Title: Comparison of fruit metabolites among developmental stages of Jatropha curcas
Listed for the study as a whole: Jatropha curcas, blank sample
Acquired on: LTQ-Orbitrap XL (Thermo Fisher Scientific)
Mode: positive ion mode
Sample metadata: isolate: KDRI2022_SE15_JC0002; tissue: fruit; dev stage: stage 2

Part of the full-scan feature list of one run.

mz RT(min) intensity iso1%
218.113 6.02 1.0e5 -
113.000 6.05 5.1e5 -
293.063 6.05 1.7e5 -
197.066 6.05 7.3e4 -
275.135 6.05 6.7e4 -
341.108 6.05 6.4e4 -
361.134 6.07 3.1e5 16
179.055 6.07 2.8e5 -
275.053 6.07 2.6e5 -
133.050 6.07 2.4e5 -
144.066 6.07 2.3e5 -
115.039 6.07 1.6e5 -
183.086 6.10 3.9e5 -
241.128 6.10 3.9e5 7
176.103 6.10 3.2e5 -
223.081 6.10 2.6e5 -
109.028 6.10 1.7e5 -
540.612 6.10 1.6e5 -
520.223 6.10 1.3e5 -
118.061 6.10 1.2e5 -
564.213 6.10 9.9e4 -
165.076 6.10 9.7e4 -
103.039 6.10 8.2e4 -
579.213 6.10 8.1e4 -
145.047 6.10 7.8e4 -
388.094 6.10 6.4e4 -
166.053 6.13 2.3e5 -
248.124 6.13 1.8e5 -
160.060 6.13 1.7e5 -
355.123 6.13 1.0e5 -
244.094 6.13 9.5e4 -
797.232 6.13 8.0e4 -
475.087 6.13 7.5e4 -
205.071 6.13 7.4e4 -
439.142 6.13 7.0e4 -
550.198 6.13 6.9e4 -
266.123 6.16 2.7e5 -
219.170 6.16 2.6e5 -
193.071 6.16 1.9e5 -
372.119 6.16 1.9e5 33
179.128 6.16 1.8e5 24
325.102 6.16 1.5e5 -
385.170 6.16 1.5e5 -
167.034 6.16 1.2e5 -
401.129 6.16 6.3e4 -
342.139 6.19 6.6e5 13
271.081 6.19 5.3e5 14
487.166 6.19 5.2e5 20
505.176 6.19 4.5e5 15
221.066 6.19 4.1e5 8
649.219 6.19 4.0e5 29
185.044 6.19 4.0e5 7
259.081 6.19 3.8e5 11
307.102 6.19 3.5e5 12
363.069 6.19 3.1e5 -
239.076 6.19 2.6e5 -
253.071 6.19 2.6e5 -
281.123 6.19 2.4e5 -
175.108 6.19 2.1e5 -
705.185 6.19 1.6e5 -
540.947 6.19 1.6e5 -
684.256 6.19 1.5e5 26
885.249 6.19 1.4e5 31
525.122 6.19 1.3e5 -
113.023 6.19 1.2e5 -
504.192 6.19 1.0e5 -
155.034 6.19 9.6e4 -
544.136 6.19 9.6e4 -
162.112 6.19 8.9e4 -
247.081 6.19 8.5e4 -
226.128 6.19 8.5e4 -
423.090 6.19 7.4e4 -
249.072 6.19 7.3e4 -
137.597 6.19 6.8e4 -
175.060 6.19 6.4e4 -
667.229 6.21 5.2e5 24
203.053 6.21 4.8e5 12
282.087 6.21 3.6e5 20
204.082 6.21 2.7e5 -
256.103 6.21 2.1e5 -
204.077 6.21 1.6e5 -
380.107 6.21 1.6e5 24
310.113 6.21 1.2e5 -
325.124 6.21 1.2e5 -
276.119 6.21 1.0e5 -
176.078 6.21 9.9e4 -
205.107 6.21 6.4e4 -
685.240 6.24 5.3e5 25
290.076 6.24 3.6e5 -
277.032 6.24 2.6e5 -
159.076 6.24 2.5e5 -
135.065 6.24 2.1e5 -
221.113 6.24 2.1e5 -
565.156 6.24 1.7e5 24
298.062 6.24 1.5e5 -
325.106 6.24 1.3e5 -
159.113 6.24 8.9e4 -
305.146 6.24 7.2e4 -
278.135 6.24 7.0e4 -
204.098 6.24 6.8e4 -
573.166 6.24 6.3e4 -
117.055 6.27 4.6e5 -
143.082 6.27 2.6e5 -
441.100 6.27 2.5e5 16
177.087 6.27 1.7e5 -
158.081 6.27 1.2e5 -
818.412 6.27 1.1e5 -
242.042 6.27 1.1e5 -
637.140 6.27 1.0e5 -
123.065 6.27 9.8e4 -
444.140 6.27 9.5e4 28
265.139 6.27 9.4e4 -
134.079 6.27 9.0e4 -
629.133 6.27 8.2e4 -
235.092 6.29 4.4e5 -
204.092 6.29 4.0e5 -
427.095 6.29 3.1e5 -
192.087 6.29 2.4e5 -
177.062 6.29 2.3e5 -
214.051 6.29 2.1e5 -
363.113 6.29 1.9e5 32
577.209 6.29 1.8e5 -
204.096 6.29 1.8e5 -
371.102 6.29 1.8e5 -
204.095 6.29 1.5e5 -
249.037 6.29 1.3e5 -
608.203 6.29 1.2e5 -
384.150 6.29 1.0e5 -
263.087 6.29 8.7e4 -
200.044 6.29 8.2e4 -
282.137 6.29 7.9e4 -
371.076 6.29 6.7e4 -
332.145 6.32 5.3e5 -
547.145 6.32 3.5e5 18
330.139 6.32 2.0e5 -
295.024 6.32 1.7e5 -
351.069 6.32 1.6e5 -
192.055 6.32 1.2e5 -
295.102 6.32 1.1e5 -
262.103 6.32 9.5e4 -
1189.436 6.32 9.2e4 -
478.177 6.32 9.0e4 -
229.129 6.32 7.9e4 -
304.150 6.32 7.8e4 -
452.128 6.32 7.3e4 -
280.103 6.32 6.3e4 -
191.103 6.35 3.5e5 -
182.048 6.35 3.4e5 -
488.197 6.35 3.2e5 -
461.150 6.35 2.1e5 -
228.108 6.35 1.5e5 -
130.063 6.35 1.4e5 -
981.473 6.35 1.4e5 94
203.150 6.35 1.3e5 -
251.034 6.35 1.1e5 -
727.209 6.35 9.9e4 -
499.106 6.35 9.8e4 -
519.178 6.35 8.4e4 -
547.199 6.35 8.1e4 -
379.088 6.35 6.6e4 -
246.145 6.37 5.7e5 -
383.166 6.37 3.1e5 -
503.208 6.37 1.9e5 -
249.108 6.37 1.8e5 -
524.164 6.37 1.6e5 -
546.203 6.37 1.5e5 -
635.179 6.37 1.3e5 -
400.181 6.37 1.2e5 -
218.113 6.37 1.1e5 -
518.208 6.37 1.1e5 -
489.193 6.37 9.7e4 -
273.082 6.37 9.4e4 -
370.083 6.37 9.2e4 -
281.070 6.37 7.0e4 -
366.109 6.37 6.9e4 -
459.129 6.37 6.5e4 -
471.182 6.40 4.7e5 19
1065.312 6.40 3.1e5 43
446.187 6.40 2.5e5 21
707.221 6.40 2.2e5 -
709.198 6.40 2.0e5 -
614.250 6.40 1.6e5 25
525.166 6.40 1.5e5 -
783.217 6.40 1.4e5 32
358.171 6.40 1.3e5 -
354.108 6.40 1.2e5 -
172.097 6.40 1.1e5 -
704.213 6.40 1.1e5 -
360.141 6.40 1.0e5 -
360.160 6.40 1.0e5 -
457.077 6.40 7.4e4 -
867.283 6.40 7.3e4 -
591.224 6.40 7.2e4 -
307.042 6.40 6.5e4 -
127.050 6.43 2.0e5 -
300.165 6.43 1.4e5 -
818.313 6.43 9.4e4 -
251.076 6.45 5.8e5 9
505.176 6.45 4.5e5 19
523.187 6.45 3.1e5 19
